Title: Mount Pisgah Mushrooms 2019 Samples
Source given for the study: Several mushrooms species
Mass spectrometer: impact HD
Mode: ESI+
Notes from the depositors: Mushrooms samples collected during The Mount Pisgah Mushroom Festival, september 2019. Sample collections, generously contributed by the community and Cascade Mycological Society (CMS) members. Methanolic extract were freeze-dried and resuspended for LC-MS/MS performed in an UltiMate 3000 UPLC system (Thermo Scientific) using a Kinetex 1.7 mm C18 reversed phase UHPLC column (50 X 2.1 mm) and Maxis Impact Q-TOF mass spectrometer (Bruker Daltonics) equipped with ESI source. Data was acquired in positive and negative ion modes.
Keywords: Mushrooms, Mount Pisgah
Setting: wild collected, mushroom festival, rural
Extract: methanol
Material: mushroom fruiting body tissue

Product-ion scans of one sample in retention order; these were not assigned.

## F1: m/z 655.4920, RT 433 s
> 25 %:
655.4916
5–25 %:
319.2130
≤ 5 %:
119.0602 / 301.2033 / 320.2155 / 337.2638 / 375.2430 / 376.2449 / 652.4642 / 653.4761

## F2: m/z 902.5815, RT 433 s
> 25 %:
599.5035 / 600.5065
5–25 %:
188.0731 / 220.0202 / 263.2228 / 601.5102
≤ 5 %:
95.0582 / 152.0480 / 268.0460 / 286.0558 / 304.0672 / 818.5385 / 819.5396 / 866.5586 / 902.5795

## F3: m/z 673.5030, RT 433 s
> 25 %:
673.5021
5–25 %:
335.2098 / 671.4842
≤ 5 %:
107.0585 / 119.0588 / 135.0945 / 232.1899 / 243.1969 / 261.2067 / 333.1937 / 336.2139 / 337.2632 / 338.2682 / 339.2807 / 340.2839 / 365.0974 / 391.2388 / 392.2419 / 533.3815 / 533.4564 / 597.4875 / 615.4950

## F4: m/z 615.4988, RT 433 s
> 25 %:
615.4990
5–25 %:
175.1282 / 523.4488 / 597.4878 / 598.4927
≤ 5 %:
107.0589 / 109.0747 / 119.0589 / 121.0752 / 135.0929 / 147.0958 / 149.1104 / 161.1100 / 163.1261 / 173.1108 / 189.1438 / 233.2097 / 261.2059 / 275.2229 / 301.2377 / 503.3707 / 524.4536

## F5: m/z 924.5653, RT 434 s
> 25 %:
290.0284 / 326.0504 / 924.5617
5–25 %:
163.9899 / 206.0012 / 308.0370 / 327.0540 / 599.5062 / 600.4954 / 621.4836 / 622.4906 / 655.4920 / 656.4982 / 719.4647 / 720.4668 / 762.5068 / 888.5443
≤ 5 %:
228.0667 / 365.0997 / 580.4850 / 889.5437 / 906.5503

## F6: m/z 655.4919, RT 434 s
> 25 %:
655.4914
5–25 %:
319.2145
≤ 5 %:
301.2019 / 320.2166 / 335.2477 / 337.2632 / 338.2665 / 359.2522 / 375.2428 / 376.2459 / 653.4763

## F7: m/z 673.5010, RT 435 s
> 25 %:
671.4861 / 673.5019
5–25 %:
149.1095 / 333.1942 / 335.2094 / 337.2649 / 339.2814 / 365.0951 / 391.2380
≤ 5 %:
95.0576 / 107.0605 / 261.2082 / 335.2436 / 336.2088 / 389.2210 / 533.3782 / 533.4513 / 574.4855 / 575.4990 / 576.5064 / 613.4778 / 670.4807

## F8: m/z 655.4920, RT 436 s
> 25 %:
655.4915
5–25 %:
319.2140 / 653.4770
≤ 5 %:
95.0575 / 191.1612 / 301.1993 / 317.1989 / 320.2162 / 337.2662 / 359.2457 / 375.2416 / 376.2427 / 543.3614 / 652.4728

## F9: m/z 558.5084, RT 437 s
> 25 %:
203.0403 / 250.2374 / 264.2530 / 265.2403 / 268.2512 / 282.2674 / 283.2659 / 286.2609 / 300.2816 / 365.1027 / 540.4954 / 541.4934 / 558.5038
5–25 %:
121.0773 / 237.0876 / 419.2076

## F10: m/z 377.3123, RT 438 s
> 25 %:
69.0380 / 81.0403 / 83.0560 / 109.0744 / 143.0622 / 157.0776 / 171.0968 / 183.0978 / 195.0967 / 199.1297 / 211.1305 / 225.1464 / 237.1477 / 251.1643 / 252.1710 / 253.1781 / 377.3121
5–25 %:
95.0592 / 155.0645 / 185.1128 / 197.1143 / 293.2121

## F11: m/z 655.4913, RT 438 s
> 25 %:
653.4766 / 655.4891
5–25 %:
317.1985
≤ 5 %:
318.2017 / 319.2116 / 373.2295

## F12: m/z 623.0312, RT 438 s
> 25 %:
477.9868 / 540.0030 / 623.0312
5–25 %:
289.9317 / 331.9421 / 351.9510 / 365.0956 / 393.9643 / 413.9708 / 415.9661 / 455.9837 / 457.9795 / 475.9921 / 541.0067 / 558.0166
≤ 5 %:
269.9252 / 310.2988 / 311.9357 / 395.9557

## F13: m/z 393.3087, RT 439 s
> 25 %:
268.1688 / 393.3078
5–25 %:
183.0960 / 197.1136 / 215.1260 / 241.1425 / 253.1441 / 254.1512 / 267.1593 / 269.1738
≤ 5 %:
69.0380 / 107.0589 / 109.0741 / 173.0734 / 199.0953 / 209.1150 / 211.1305 / 214.1162 / 224.1386 / 225.1464 / 227.1252 / 251.1610

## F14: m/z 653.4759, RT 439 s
> 25 %:
653.4756
5–25 %:
317.1986 / 318.2011 / 373.2266
≤ 5 %:
282.2713 / 319.2055 / 337.2654 / 338.2689 / 365.0936 / 374.2307 / 375.2347 / 651.4459

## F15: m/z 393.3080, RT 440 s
> 25 %:
239.1635 / 268.1676 / 393.3073
5–25 %:
95.0582 / 123.0892 / 157.0777 / 170.0866 / 173.0755 / 183.0998 / 195.1013 / 197.1136 / 199.0918 / 215.1238 / 224.1373 / 253.1461 / 254.1452 / 267.1580 / 269.1689 / 335.1689 / 391.1950 / 391.2375 / 391.2887

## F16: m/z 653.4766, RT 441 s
> 25 %:
653.4759
5–25 %:
317.1982
≤ 5 %:
282.2656 / 283.2754 / 299.2965 / 318.2003 / 319.2090 / 337.2614 / 338.2649 / 365.0983 / 373.2296 / 374.2302 / 566.5787 / 650.4315 / 651.3652 / 651.5028

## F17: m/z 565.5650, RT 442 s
> 25 %:
282.2665 / 299.2942 / 310.2990 / 311.3022 / 327.3255
5–25 %:
281.2816 / 283.2727 / 300.2943 / 309.3170 / 328.3305 / 365.0935 / 565.5645
≤ 5 %:
132.0757 / 284.2724 / 562.3960 / 563.3771

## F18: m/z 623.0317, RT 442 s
> 25 %:
477.9835 / 540.0023 / 558.0181 / 623.0309
5–25 %:
310.2992 / 331.9438 / 351.9524 / 365.0969 / 393.9633 / 413.9723 / 415.9673 / 455.9858 / 457.9786 / 475.9887 / 541.0066 / 621.4466
≤ 5 %:
282.2729 / 289.9334 / 373.9534 / 478.9911 / 559.0220

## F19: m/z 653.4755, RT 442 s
> 25 %:
653.4758
5–25 %:
317.1971 / 318.2015 / 373.2254
≤ 5 %:
135.0933 / 203.0465 / 277.2057 / 278.2046 / 282.2644 / 299.2915 / 310.3033 / 319.2061 / 327.3243 / 337.2634 / 365.1002 / 374.2259 / 565.5637 / 650.4651 / 650.5077 / 651.4863 / 651.5281

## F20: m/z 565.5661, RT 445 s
> 25 %:
282.2659 / 310.2997
5–25 %:
281.2808 / 283.2697 / 299.2928 / 300.2982 / 309.3160 / 311.3014 / 327.3266 / 328.3290 / 365.0988 / 565.5640
≤ 5 %:
284.2736 / 312.3066 / 563.3803

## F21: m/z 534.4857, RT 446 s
> 25 %:
262.2386 / 276.2557 / 365.0967
5–25 %:
104.9756 / 203.0367 / 277.2615 / 282.2671 / 294.2655 / 366.1011 / 531.3837
≤ 5 %:
86.0344 / 108.0546 / 135.0924 / 175.0170 / 253.0352 / 259.2263 / 263.2410 / 280.2502 / 295.2728 / 363.0975 / 365.1653 / 475.4093

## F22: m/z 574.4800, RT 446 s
> 25 %:
282.2666 / 574.4779
5–25 %:
252.2534 / 264.2545 / 283.2681 / 300.2778 / 365.0965 / 536.5065 / 554.5110 / 555.5168
≤ 5 %:
83.0557 / 95.0592 / 123.0149 / 135.0926 / 176.0084 / 184.9594 / 191.1584 / 196.0864 / 265.2416 / 270.2657 / 279.2201 / 572.5214

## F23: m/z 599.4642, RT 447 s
> 25 %:
319.2133 / 599.4641
5–25 %:
320.2144 / 365.0972 / 411.3546 / 412.3630 / 596.3837
≤ 5 %:
116.0463 / 162.0302 / 176.0476 / 179.0823 / 184.9624 / 312.3223 / 317.1938 / 321.2100 / 487.3729 / 596.6069 / 597.3068 / 597.3860 / 597.4505

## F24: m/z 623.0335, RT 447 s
> 25 %:
393.9628 / 455.9821 / 475.9896 / 477.9864 / 540.0025 / 558.0181 / 623.0309
5–25 %:
186.9460 / 269.9219 / 289.9324 / 291.9232 / 329.9507 / 331.9431 / 351.9534 / 365.1003 / 413.9700 / 415.9646 / 416.9455 / 457.9810 / 541.0140 / 621.4029 / 621.4512

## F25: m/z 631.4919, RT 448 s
> 25 %:
631.4911
5–25 %:
629.4774
≤ 5 %:
99.0158 / 123.0170 / 169.0676 / 193.0995 / 209.0951 / 221.1032 / 224.0387 / 291.1769 / 313.2680 / 319.2197 / 320.2172 / 339.2746 / 341.1961 / 365.1013 / 375.2389 / 461.1964 / 554.4998 / 629.3280 / 629.3635

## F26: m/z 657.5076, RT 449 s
> 25 %:
657.5071
5–25 %:
319.2149 / 594.5056 / 655.4905
≤ 5 %:
109.0744 / 111.0892 / 301.2148 / 313.2682 / 320.2172 / 321.2294 / 322.2299 / 335.2468 / 337.2617 / 339.2788 / 340.2875 / 365.0976 / 375.2454 / 377.2586 / 595.5119 / 654.4778 / 655.3806 / 655.5983

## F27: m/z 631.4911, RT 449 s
> 25 %:
631.4913
5–25 %:
629.4742
≤ 5 %:
123.0614 / 135.0939 / 147.0932 / 176.0480 / 253.1288 / 255.1078 / 282.2685 / 291.1812 / 293.1567 / 313.2670 / 319.2123 / 320.2161 / 365.0923 / 375.2428 / 376.2523 / 377.2496 / 628.4788 / 629.3127 / 629.3968 / 629.5453

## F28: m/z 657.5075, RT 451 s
> 25 %:
657.5073
5–25 %:
319.2136 / 655.4915
≤ 5 %:
191.1612 / 282.2680 / 301.1997 / 320.2204 / 321.2299 / 337.2631 / 339.2811 / 365.0973 / 375.2429 / 376.2409 / 594.5045 / 654.4821 / 655.3832

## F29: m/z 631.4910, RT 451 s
> 25 %:
631.4919
5–25 %:
319.2119 / 375.2435 / 629.4777
≤ 5 %:
133.0584 / 175.0142 / 293.1956 / 301.2066 / 313.2621 / 314.2620 / 317.2032 / 335.2491 / 337.2617 / 349.2229 / 353.2161 / 365.0946 / 366.1050 / 376.2480 / 564.5004 / 574.4811 / 590.4913 / 628.4741

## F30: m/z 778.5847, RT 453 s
> 25 %:
778.5832
5–25 %:
758.5957
≤ 5 %:
123.0168 / 184.0520 / 236.1314 / 365.0967 / 496.3244 / 496.3674 / 498.3729 / 499.3868 / 512.3563 / 573.4815 / 657.5067 / 658.5142 / 659.5181 / 759.5994 / 760.6020 / 761.6176 / 774.6038 / 775.5203 / 775.5938 / 776.5962
